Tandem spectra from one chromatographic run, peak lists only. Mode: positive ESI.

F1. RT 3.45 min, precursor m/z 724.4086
{"mzs": [695.5721, 695.5457, 695.4884, 695.3657, 695.2986, 695.1777, 677.4758, 659.5051, 659.4608, 659.4359, 659.3408, 659.2942, 623.4822, 623.4274, 623.2959, 580.5432, 540.4553, 540.4320, 540.4115, 540.3979, 523.3922, 478.3885, 459.3905, 425.3240, 414.2774, 413.2660, 371.3040, 301.1433, 271.1187, 253.1034, 235.0959, 191.1038, 165.0840, 88.1174, 88.1122, 59.0629], "intensities": [9, 3, 6, 100, 3, 2, 2, 5, 2, 2, 4, 50, 2, 6, 49, 23, 1, 12, 3, 3, 10, 25, 1, 22, 1, 50, 4, 4, 7, 2, 2, 3, 2, 2, 8, 1]}

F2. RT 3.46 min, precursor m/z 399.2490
{"mzs": [399.2471, 382.3556, 382.3188, 382.3001, 382.2752, 382.2446, 381.3172, 365.2416, 356.9716, 333.2842, 317.0895, 299.1786, 299.1594, 199.0777, 199.0661, 101.0950, 69.0723, 59.0613], "intensities": [100, 29, 44, 95, 21, 29, 4, 8, 4, 21, 7, 7, 13, 3, 4, 8, 5, 39]}

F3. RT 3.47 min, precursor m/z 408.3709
{"mzs": [403.3949, 403.3466, 403.2625, 403.1898, 399.3359, 399.3095, 399.2514, 399.1992, 391.3410, 391.3251, 391.2815, 385.3372, 382.3757, 382.3022, 382.2863, 382.2359, 333.2751, 299.1628, 279.1559, 261.1462, 251.0439, 250.1758, 199.0738, 195.1223, 175.0156, 167.0338, 149.0231, 121.0280, 113.1318, 71.0876, 57.0724], "intensities": [3, 6, 1, 2, 2, 2, 5, 1, 1, 2, 21, 10, 1, 3, 1, 2, 1, 1, 6, 2, 1, 1, 2, 5, 1, 15, 100, 2, 3, 3, 3]}

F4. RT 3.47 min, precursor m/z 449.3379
{"mzs": [449.3355, 408.3160, 403.3527, 399.3288, 399.2521, 391.3366, 391.2842, 385.3326, 279.1578, 195.1229, 167.0342, 149.0234, 59.0632], "intensities": [53, 1, 1, 1, 1, 1, 10, 4, 2, 2, 4, 34, 100]}

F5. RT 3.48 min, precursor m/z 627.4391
{"mzs": [627.4330, 610.5120, 561.4901, 561.4609, 561.4313, 561.4077, 561.3788, 561.3318, 561.2919, 561.2478, 449.4065, 449.3370, 432.3472, 432.3391, 414.3274, 413.2667, 408.2962, 403.3720, 403.3449, 403.2497, 399.3552, 399.2363, 391.2905, 391.2689, 385.3310, 362.3342, 301.1399, 279.1600, 191.0629, 149.0246, 59.0621], "intensities": [18, 1, 3, 5, 4, 5, 15, 4, 2, 7, 2, 100, 2, 2, 2, 1, 2, 1, 2, 1, 2, 3, 8, 3, 3, 1, 2, 2, 1, 3, 8]}

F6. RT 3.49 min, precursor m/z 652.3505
{"mzs": [652.3462, 635.3269, 627.5231, 627.4703, 627.4387, 627.3823, 627.2647, 561.4570, 561.4268, 561.3829, 561.3199, 561.2764, 561.2549, 561.2084, 449.4106, 449.3841, 449.3378, 449.2875, 449.2550, 413.2651, 408.3678, 403.3226, 399.2323, 391.2854, 385.3476, 385.3244, 382.3583, 382.2866, 349.2919, 301.1400, 279.1653, 237.1192, 149.0241, 88.1123], "intensities": [26, 2, 12, 14, 44, 24, 6, 6, 1, 30, 4, 2, 6, 3, 1, 3, 100, 1, 2, 1, 3, 1, 1, 10, 2, 3, 1, 2, 1, 6, 3, 2, 1, 7]}

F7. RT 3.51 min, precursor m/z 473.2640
{"mzs": [429.3699, 429.3439, 429.3056, 429.2433, 429.1009, 367.3821, 367.3343, 367.3163, 367.2762, 367.2183, 351.3319, 339.3331, 339.2638, 339.2137, 335.2903, 301.1399, 149.0261, 88.1120, 59.0625], "intensities": [2, 5, 4, 50, 2, 5, 4, 2, 20, 3, 2, 2, 1, 4, 1, 100, 4, 2, 17]}

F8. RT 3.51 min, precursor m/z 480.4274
{"mzs": [473.3976, 473.3675, 473.3491, 473.3275, 473.2780, 473.2464, 463.3982, 462.2405, 429.3655, 429.3158, 429.2910, 429.2365, 429.1990, 367.3726, 367.3574, 367.3181, 367.2855, 367.2706, 367.2462, 367.2258, 339.3003, 339.2686, 339.2299, 322.3127, 301.1419, 239.1547, 224.1265, 209.0744, 167.9995, 149.0212, 133.0854, 90.1186, 89.1153, 88.1123, 59.0612, 57.0755], "intensities": [3, 2, 3, 2, 15, 5, 22, 3, 3, 2, 1, 54, 2, 6, 2, 4, 6, 5, 5, 2, 2, 2, 4, 2, 100, 4, 2, 2, 7, 3, 4, 2, 7, 18, 2, 1]}

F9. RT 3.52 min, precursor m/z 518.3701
{"mzs": [483.3615, 483.2668, 480.4203, 480.3500, 480.3279, 480.2604, 473.3526, 473.3352, 473.2852, 473.2651, 473.2293, 464.3717, 463.3944, 441.3344, 441.3125, 429.3465, 429.3140, 429.2376, 414.2607, 413.2931, 381.3349, 381.3069, 367.3767, 367.3582, 367.2973, 367.2746, 367.2642, 367.2534, 367.1910, 301.1414, 265.2595, 227.1262, 167.9937, 159.0641, 149.0235, 133.0901], "intensities": [4, 4, 38, 3, 4, 18, 3, 7, 6, 17, 7, 3, 26, 4, 5, 4, 7, 63, 3, 7, 5, 13, 6, 3, 8, 4, 2, 14, 7, 100, 3, 5, 8, 29, 3, 4]}

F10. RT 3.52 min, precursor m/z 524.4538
{"mzs": [518.4233, 518.3737, 518.3505, 518.3322, 518.2793, 518.2222, 507.4112, 483.3816, 480.4519, 480.3941, 480.3306, 480.2835, 473.3534, 473.3054, 473.2787, 473.2676, 463.3933, 441.3262, 429.3866, 429.3293, 429.3056, 429.2413, 429.1520, 381.3002, 367.3658, 367.3055, 367.2833, 367.2681, 339.3445, 339.3185, 301.1415, 167.9948, 159.0887, 159.0661, 147.1119, 147.0811], "intensities": [7, 26, 17, 4, 5, 4, 8, 15, 15, 24, 20, 6, 15, 4, 18, 16, 28, 16, 5, 8, 9, 78, 3, 47, 8, 10, 4, 7, 3, 3, 100, 9, 5, 40, 6, 3]}

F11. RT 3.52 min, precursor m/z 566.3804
{"mzs": [566.3817, 531.4662, 531.3646, 531.3054, 531.2728, 524.4929, 524.4504, 524.4210, 524.3348, 518.4641, 518.4100, 518.3748, 518.3481, 483.3856, 480.4368, 480.4146, 473.2592, 473.2388, 463.4080, 429.3062, 429.2452, 397.2179, 397.1938, 381.3010, 367.3168, 307.1229, 301.1420, 263.1286, 253.1127, 247.1350, 243.1038, 235.1521, 235.1436, 159.0706, 133.0671, 119.0854], "intensities": [4, 3, 7, 22, 100, 4, 9, 3, 7, 10, 8, 14, 7, 4, 7, 12, 10, 8, 4, 3, 28, 5, 8, 20, 5, 8, 33, 3, 5, 3, 9, 3, 4, 10, 29, 30]}

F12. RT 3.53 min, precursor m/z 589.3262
{"mzs": [589.3206, 566.4919, 566.3828, 566.3500, 566.2474, 549.3558, 531.4514, 531.4069, 531.2736, 524.4531, 524.4059, 524.3447, 518.3914, 518.3467, 480.4479, 480.4174, 480.3852, 473.3657, 473.2651, 463.3966, 441.3139, 429.2483, 429.2315, 415.3112, 411.1747, 397.2016, 381.3017, 367.2740, 307.1072, 301.1380, 263.1245, 243.1096, 235.1444, 159.0621, 133.0664, 59.0636], "intensities": [100, 5, 9, 2, 5, 3, 2, 3, 59, 5, 2, 5, 2, 3, 4, 2, 3, 3, 5, 5, 7, 6, 6, 2, 4, 10, 12, 5, 3, 17, 4, 3, 3, 3, 4, 60]}

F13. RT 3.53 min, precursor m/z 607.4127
{"mzs": [607.4119, 589.4868, 589.4481, 589.4166, 589.3270, 566.5088, 566.3854, 566.2443, 549.3682, 549.3555, 531.4515, 531.3233, 531.2739, 524.4487, 524.3813, 524.3243, 518.3847, 483.3947, 480.3933, 480.3515, 473.2751, 441.3085, 429.2385, 411.1939, 397.2141, 381.3051, 367.2749, 359.7630, 307.1307, 301.1419, 279.1534, 263.1282, 261.1037, 243.1064, 235.1601, 59.0636], "intensities": [8, 5, 5, 6, 100, 3, 10, 5, 6, 3, 2, 2, 46, 8, 3, 4, 4, 2, 6, 3, 11, 4, 8, 2, 3, 8, 4, 2, 5, 10, 2, 3, 2, 6, 3, 2]}

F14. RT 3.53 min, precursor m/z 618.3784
{"mzs": [607.4758, 607.4560, 607.4056, 607.3834, 607.3606, 607.3370, 607.2966, 605.4146, 589.4910, 589.4572, 589.3759, 589.3265, 589.2872, 566.5037, 566.3862, 566.2725, 549.3450, 531.4639, 531.3956, 531.3452, 531.3326, 531.2913, 531.2637, 524.4379, 524.3082, 518.4239, 480.3466, 473.2440, 463.4035, 441.3192, 429.2444, 381.3063, 357.2429, 311.2935, 301.1410, 88.1141], "intensities": [4, 6, 19, 5, 2, 8, 2, 3, 2, 10, 2, 100, 2, 9, 2, 3, 2, 2, 2, 3, 2, 14, 34, 3, 3, 6, 10, 3, 3, 3, 9, 8, 2, 2, 10, 9]}

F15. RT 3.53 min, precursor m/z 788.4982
{"mzs": [618.4849, 618.4223, 618.3913, 618.3637, 618.3262, 618.1357, 608.3214, 607.4161, 607.3660, 607.3018, 601.2112, 589.4611, 589.3578, 589.3232, 566.5266, 566.4273, 549.3699, 531.2758, 524.4443, 524.4007, 524.3834, 501.3538, 480.4148, 473.2646, 463.4186, 463.3846, 429.3377, 429.2314, 429.2105, 411.3242, 411.1882, 397.1991, 367.3736, 301.1378, 263.1294, 184.0736], "intensities": [11, 5, 6, 23, 14, 4, 4, 26, 14, 11, 3, 12, 23, 100, 4, 11, 5, 53, 7, 3, 4, 3, 9, 9, 4, 3, 4, 7, 3, 3, 4, 6, 3, 17, 4, 4]}

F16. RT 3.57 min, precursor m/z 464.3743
{"mzs": [464.3786, 447.2914, 429.3749, 429.1057, 429.0860, 383.3340, 383.2595, 383.2162, 383.1473, 371.3201, 371.2667, 371.2088, 371.1900, 365.3431, 365.3213, 359.0249, 354.3329, 341.3057, 341.2601, 341.2370, 341.0912, 341.0235, 313.1428, 301.1427, 259.1922, 239.2393, 223.0669, 181.0285, 165.0887, 74.0977], "intensities": [13, 14, 2, 1, 6, 100, 4, 4, 2, 6, 1, 2, 1, 6, 1, 3, 1, 2, 3, 2, 3, 1, 2, 31, 2, 2, 1, 2, 5, 15]}

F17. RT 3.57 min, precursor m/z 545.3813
{"mzs": [545.3822, 464.4256, 464.3819, 464.3109, 464.2585, 447.2872, 447.0938, 429.3862, 429.3649, 429.0897, 383.3346, 383.2583, 383.2165, 383.1678, 383.1393, 382.3022, 371.3308, 371.3079, 371.1917, 365.3443, 359.0314, 354.3715, 354.3408, 341.3506, 341.3034, 341.2567, 341.2325, 341.0932, 313.1563, 301.1402, 257.2408, 223.0661, 181.0286, 165.0902, 119.0891, 59.0625], "intensities": [70, 2, 34, 11, 4, 28, 7, 2, 2, 15, 100, 3, 2, 5, 1, 2, 3, 4, 2, 8, 7, 2, 4, 1, 2, 1, 2, 4, 2, 31, 2, 2, 4, 8, 2, 4]}

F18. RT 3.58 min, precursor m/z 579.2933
{"mzs": [579.2927, 545.4545, 545.3827, 545.2735, 545.2187, 464.4463, 464.3681, 464.3040, 447.2961, 447.2722, 429.3772, 429.0889, 413.2618, 383.3346, 383.1415, 371.1913, 359.0273, 341.2409, 301.1414, 267.1118, 181.0265, 59.0646], "intensities": [9, 3, 42, 1, 1, 2, 8, 1, 6, 2, 1, 4, 2, 27, 2, 2, 2, 1, 100, 1, 1, 3]}

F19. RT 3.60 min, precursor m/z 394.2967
{"mzs": [394.2953, 377.3334, 324.3302, 324.2929, 324.2573, 324.2301, 324.2108, 324.1970, 311.3175, 311.2993, 311.2517, 310.3149, 310.2987, 310.2144, 310.1796, 307.2125, 294.1944, 293.2883, 293.1898, 289.2026, 279.1859, 279.1595, 279.0944, 261.1762, 205.0882, 195.1242, 173.1168, 169.0480, 167.0372, 155.0882, 152.0344, 151.0297, 150.0286, 149.0223, 133.0896, 59.0608], "intensities": [26, 13, 15, 5, 7, 9, 5, 3, 15, 10, 14, 15, 4, 3, 13, 11, 8, 9, 23, 7, 5, 14, 4, 4, 12, 17, 4, 4, 5, 6, 7, 24, 20, 100, 4, 6]}

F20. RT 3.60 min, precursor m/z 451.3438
{"mzs": [451.3423, 401.3870, 401.3576, 401.3344, 401.2232, 401.1934, 394.3502, 394.3202, 394.2888, 394.2409, 384.3633, 383.3542, 377.3296, 365.3458, 324.3230, 324.2413, 324.2319, 324.1989, 311.2823, 311.2357, 310.3106, 307.2149, 293.1886, 289.2044, 282.1606, 279.0892, 267.2290, 205.0920, 195.1183, 152.0292, 151.0305, 150.0333, 149.0228, 60.0819, 60.0648, 59.0633], "intensities": [30, 7, 30, 7, 29, 5, 24, 5, 31, 9, 12, 100, 11, 71, 16, 18, 8, 5, 5, 13, 12, 11, 24, 5, 5, 5, 7, 8, 11, 6, 13, 7, 37, 7, 17, 69]}

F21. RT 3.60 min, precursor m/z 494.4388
{"mzs": [476.2485, 451.3691, 451.3355, 451.2687, 419.3524, 401.3675, 401.3357, 401.3120, 401.2466, 401.1927, 394.3782, 394.3066, 394.2881, 391.3313, 383.3510, 365.3454, 324.3290, 324.3138, 324.2484, 324.2050, 324.1524, 311.2949, 310.3161, 310.2156, 293.1970, 289.2075, 279.1611, 277.2554, 239.2375, 239.1459, 195.1200, 191.0726, 151.0285, 150.0244, 133.0887, 102.1298], "intensities": [18, 27, 60, 37, 7, 30, 13, 7, 13, 29, 7, 46, 7, 28, 100, 57, 8, 24, 6, 8, 8, 23, 15, 14, 12, 10, 8, 8, 21, 11, 7, 13, 13, 7, 9, 6]}

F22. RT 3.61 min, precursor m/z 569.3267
{"mzs": [514.4542, 514.4041, 514.3398, 514.3062, 514.2784, 497.4037, 494.4421, 494.3933, 494.3625, 494.3423, 494.2605, 494.2275, 479.4171, 479.3815, 476.2300, 451.4311, 451.3749, 451.3295, 413.2609, 401.3559, 401.3260, 401.2212, 394.2961, 383.3517, 365.3482, 365.3290, 343.2395, 324.3114, 310.3045, 294.2151, 239.2372, 239.1582, 219.1771, 205.1110, 119.0861, 59.0619], "intensities": [24, 41, 24, 17, 20, 15, 45, 18, 15, 30, 15, 24, 15, 29, 15, 14, 20, 14, 22, 13, 49, 24, 32, 100, 41, 31, 15, 22, 19, 18, 25, 17, 16, 15, 38, 22]}

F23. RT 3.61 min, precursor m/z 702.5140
{"mzs": [702.5161, 569.4946, 569.4775, 569.4441, 569.4083, 569.3876, 569.3394, 514.4028, 514.3133, 509.2343, 497.3774, 494.4472, 494.4290, 494.3947, 494.3431, 479.3784, 451.3552, 451.3231, 451.2478, 424.3427, 423.3414, 413.2619, 405.3158, 401.3553, 401.2183, 401.1686, 394.2907, 391.2890, 383.3517, 365.3538, 324.3127, 310.3148, 219.1752, 177.0929, 171.0242, 149.0220], "intensities": [100, 11, 6, 10, 7, 18, 18, 16, 12, 7, 7, 18, 5, 19, 14, 8, 25, 7, 6, 9, 8, 10, 5, 11, 13, 6, 18, 5, 44, 12, 5, 8, 10, 20, 8, 8]}

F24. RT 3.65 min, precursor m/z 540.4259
{"mzs": [523.4001, 505.3801, 480.2549, 459.4036, 459.3602, 459.3321, 459.2766, 459.2554, 459.1226, 452.3412, 435.3772, 423.4136, 423.3423, 423.2665, 417.3409, 416.3773, 413.2646, 399.3633, 399.3432, 389.2743, 301.1382, 298.3217, 298.3075, 271.1159, 253.1132, 253.0964, 239.1444, 235.0968, 211.0893, 207.1097, 191.1064, 165.0909, 163.1153, 133.0642, 131.0856, 119.0863], "intensities": [24, 2, 2, 4, 2, 2, 2, 3, 4, 4, 4, 2, 23, 3, 2, 4, 100, 2, 2, 3, 8, 2, 5, 9, 10, 2, 5, 6, 2, 2, 12, 6, 2, 7, 2, 4]}

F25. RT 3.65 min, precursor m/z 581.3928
{"mzs": [540.4296, 540.3854, 540.3282, 540.2913, 523.4072, 523.3856, 523.3549, 459.4042, 459.3729, 452.3838, 423.3646, 423.3391, 416.3583, 413.2677, 389.2932, 389.2643, 341.2395, 327.1967, 303.1381, 302.1411, 301.1938, 301.1491, 298.3147, 271.1196, 253.1046, 235.0962, 211.0958, 207.1024, 203.1721, 191.1051, 189.0930, 165.0916, 149.0979, 145.0966, 133.0646, 59.0626], "intensities": [30, 4, 3, 2, 15, 8, 4, 8, 3, 2, 4, 14, 3, 100, 4, 4, 3, 3, 2, 3, 3, 11, 8, 20, 12, 9, 6, 3, 2, 19, 3, 12, 4, 3, 6, 11]}

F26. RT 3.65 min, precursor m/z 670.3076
{"mzs": [670.3096, 653.2829, 597.2190, 581.4138, 581.3819, 541.1582, 540.4278, 523.3979, 423.3567, 423.3347, 413.2649, 409.0586, 389.2706, 329.0981, 301.1394, 271.1182, 253.1101, 191.1039], "intensities": [22, 100, 23, 1, 1, 8, 5, 4, 2, 2, 14, 2, 1, 2, 2, 3, 1, 2]}

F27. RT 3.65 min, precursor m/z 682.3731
{"mzs": [670.3107, 665.3423, 653.3625, 653.2812, 597.2180, 541.1558, 540.4227, 523.4034, 485.0868, 423.3395, 413.2667, 409.0644, 385.1573, 329.0951], "intensities": [17, 2, 2, 100, 30, 11, 1, 2, 2, 1, 6, 2, 1, 3]}

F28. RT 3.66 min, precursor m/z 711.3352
{"mzs": [711.3370, 691.5112, 691.4119, 691.2351, 682.4818, 670.3030, 665.3439, 653.2800, 651.2092, 597.2191, 581.3040, 541.1592, 540.4249, 523.4008, 485.0956, 423.3329, 414.2619, 413.2660, 411.9728, 329.0987, 301.1402, 219.1741, 59.0630], "intensities": [100, 1, 22, 5, 1, 13, 2, 86, 1, 19, 1, 8, 2, 2, 1, 1, 1, 89, 1, 1, 25, 1, 18]}

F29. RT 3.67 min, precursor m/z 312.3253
{"mzs": [312.3232, 295.1947, 256.2577, 183.1013, 167.0312, 149.0246, 144.1390, 133.0573, 102.0933, 74.0993, 71.0882, 69.0690, 59.0667, 59.0518, 57.0730, 55.0601], "intensities": [100, 1, 14, 3, 2, 60, 2, 3, 2, 1, 1, 3, 1, 2, 3, 1]}

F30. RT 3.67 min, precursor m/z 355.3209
{"mzs": [355.3178, 338.2038, 312.3519, 312.3242, 312.2787, 312.2652, 312.2121, 312.1692, 295.2250, 295.1707, 256.2641, 221.1227, 211.1567, 205.1699, 181.9848, 158.1079, 149.0255, 81.0719, 71.0882, 67.0576, 59.0645, 59.0515], "intensities": [1, 1, 4, 100, 2, 8, 4, 3, 4, 6, 17, 4, 2, 2, 2, 2, 41, 2, 1, 2, 8, 3]}

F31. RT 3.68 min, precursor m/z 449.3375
{"mzs": [449.3364, 381.3385, 381.2958, 376.3272, 359.3565, 359.3166, 355.2760, 341.3062, 312.3264, 267.2685, 256.2639, 59.0633], "intensities": [35, 2, 26, 3, 1, 6, 2, 14, 6, 2, 2, 100]}

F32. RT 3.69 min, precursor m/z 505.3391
{"mzs": [480.3278, 478.4334, 478.3842, 478.2622, 478.2437, 478.2236, 476.8803, 470.3624, 449.3696, 449.3361, 449.2876, 449.2209, 418.2268, 381.4251, 381.2984, 376.3393, 364.3160, 359.3701, 359.3099, 359.2670, 341.3051, 341.2436, 312.3324, 267.2710, 256.2649, 133.0866, 133.0644, 59.0633], "intensities": [2, 2, 100, 1, 1, 2, 3, 5, 8, 88, 3, 9, 2, 6, 63, 6, 2, 10, 18, 2, 29, 2, 9, 6, 3, 2, 2, 18]}

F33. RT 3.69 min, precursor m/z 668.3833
{"mzs": [668.3853, 651.3533, 595.2929, 539.2405, 505.4107, 505.3419, 505.2699, 478.3917, 470.3585, 449.3371, 381.2975, 381.2246, 376.3441, 359.3198, 353.1873, 341.3022, 312.3230, 165.0298], "intensities": [18, 100, 10, 1, 1, 11, 1, 30, 1, 30, 15, 1, 1, 3, 7, 4, 2, 2]}

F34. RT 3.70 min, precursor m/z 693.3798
{"mzs": [693.3756, 691.1716, 675.5220, 675.4613, 675.4186, 675.3514, 675.2644, 673.1310, 668.5531, 668.5078, 668.4606, 668.3884, 668.3508, 651.3551, 633.3187, 615.4026, 595.2891, 578.5143, 528.2842, 505.3838, 505.3417, 478.3892, 449.3359, 415.2737, 414.2722, 413.2677, 407.1430, 381.3184, 381.2975, 359.3210, 353.1863, 303.1407, 302.1578, 302.1431, 301.1415, 59.0629], "intensities": [100, 1, 2, 2, 4, 1, 72, 1, 1, 2, 2, 12, 2, 83, 1, 1, 9, 1, 1, 2, 1, 12, 8, 10, 13, 4, 4, 1, 3, 1, 5, 3, 1, 4, 4, 11]}

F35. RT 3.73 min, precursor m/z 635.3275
{"mzs": [635.3279, 579.2881, 579.2589, 523.2101, 523.1766, 492.4111, 492.3812, 492.3312, 475.2901, 468.3855, 468.3316, 467.1381, 457.3619, 457.3185, 457.2754, 451.4075, 419.2351, 401.2267, 395.3808, 395.2989, 391.2856, 363.3357, 363.1696, 360.3103, 360.2830, 345.1616, 343.1539, 307.1027, 283.1780, 271.1996, 251.0462, 223.0520, 219.1732, 173.0519, 163.1131, 149.0247], "intensities": [100, 7, 15, 22, 4, 25, 16, 10, 19, 20, 6, 5, 10, 9, 28, 6, 10, 15, 10, 11, 4, 6, 14, 10, 23, 6, 6, 6, 11, 7, 5, 5, 12, 6, 12, 7]}

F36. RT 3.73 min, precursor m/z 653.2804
{"mzs": [653.2781, 636.3320, 635.4440, 635.4140, 635.3248, 597.2383, 597.2070, 580.2720, 579.2625, 541.1705, 524.2150, 523.2045, 492.4219, 492.4013, 475.2984, 468.3949, 468.3607, 467.1434, 457.3430, 457.2900, 451.3648, 439.3354, 419.2295, 401.2180, 395.3929, 395.3662, 395.3015, 395.2636, 363.1765, 360.2924, 345.1602, 283.1784, 223.0524, 219.1725, 215.1337, 163.1130], "intensities": [51, 38, 12, 3, 100, 4, 7, 3, 26, 6, 3, 14, 4, 8, 10, 13, 5, 6, 5, 12, 5, 4, 5, 8, 5, 4, 5, 5, 10, 27, 3, 5, 4, 8, 4, 8]}

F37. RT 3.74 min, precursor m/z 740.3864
{"mzs": [653.6116, 653.5040, 653.4785, 653.4361, 653.3533, 653.2720, 636.3985, 636.3286, 635.4337, 635.4000, 635.3264, 597.2206, 597.1917, 580.2935, 580.2614, 579.2556, 541.1648, 541.1484, 524.2084, 523.2042, 492.4188, 492.3973, 475.3004, 468.3726, 467.1354, 457.3499, 457.2899, 419.2311, 413.2699, 363.1680, 360.3058, 360.2901, 307.1166, 283.1780, 163.1137, 88.1144], "intensities": [4, 4, 5, 25, 12, 60, 3, 77, 6, 5, 100, 20, 4, 4, 7, 28, 3, 4, 4, 15, 5, 17, 12, 6, 4, 4, 10, 3, 6, 6, 5, 14, 6, 6, 4, 7]}

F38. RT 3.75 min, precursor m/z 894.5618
{"mzs": [894.5613, 876.5519, 798.5791, 798.4709, 798.4149, 780.5234, 740.6107, 740.5593, 740.4814, 740.4150, 653.4401, 653.3914, 653.3260, 653.2903, 653.2651, 636.3304, 635.3459, 635.3097, 597.2158, 580.2673, 579.2711, 524.2106, 523.1966, 492.4107, 413.2604, 391.2828, 279.1609, 261.1453, 184.0733, 167.0341, 149.0236, 127.0769], "intensities": [35, 22, 16, 2, 5, 1, 1, 1, 4, 16, 1, 2, 1, 3, 2, 7, 3, 2, 1, 1, 1, 1, 3, 1, 1, 100, 9, 2, 11, 5, 13, 2]}

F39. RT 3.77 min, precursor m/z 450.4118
{"mzs": [450.4058, 433.4142, 433.3979, 433.3786, 433.3416, 433.1461, 412.4187, 412.3945, 412.3413, 412.2906, 412.2332, 395.3881, 395.2696, 395.2384, 377.3403, 362.2964, 362.2442, 347.3183, 345.2998, 327.2871, 327.2533, 309.2157, 295.2298, 193.1917, 165.1645, 151.0988, 149.0256, 60.0830, 60.0655, 59.0629], "intensities": [7, 1, 2, 2, 2, 3, 4, 4, 4, 10, 2, 35, 5, 1, 1, 4, 1, 7, 1, 2, 2, 1, 1, 1, 1, 3, 2, 6, 13, 100]}

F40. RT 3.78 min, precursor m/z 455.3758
{"mzs": [455.3697, 450.4109, 450.3398, 450.2585, 450.2383, 433.3889, 433.1561, 414.2711, 413.2670, 412.4126, 412.3928, 412.3640, 412.2871, 412.2512, 405.3799, 395.3885, 395.2644, 391.2797, 367.2649, 362.3020, 362.2684, 362.2286, 359.3336, 347.3119, 345.3082, 345.2574, 327.2845, 327.2516, 309.2444, 302.1403, 279.1752, 195.1253, 171.0027, 151.0961, 149.0236, 59.0637], "intensities": [21, 11, 100, 2, 1, 9, 2, 66, 7, 1, 2, 3, 11, 2, 1, 41, 10, 4, 2, 1, 4, 2, 2, 12, 1, 1, 3, 2, 3, 4, 1, 2, 1, 3, 2, 4]}

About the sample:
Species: Mus musculus
Material: retinal tissue
Time: 1 year old
Genotype: wild type
Project: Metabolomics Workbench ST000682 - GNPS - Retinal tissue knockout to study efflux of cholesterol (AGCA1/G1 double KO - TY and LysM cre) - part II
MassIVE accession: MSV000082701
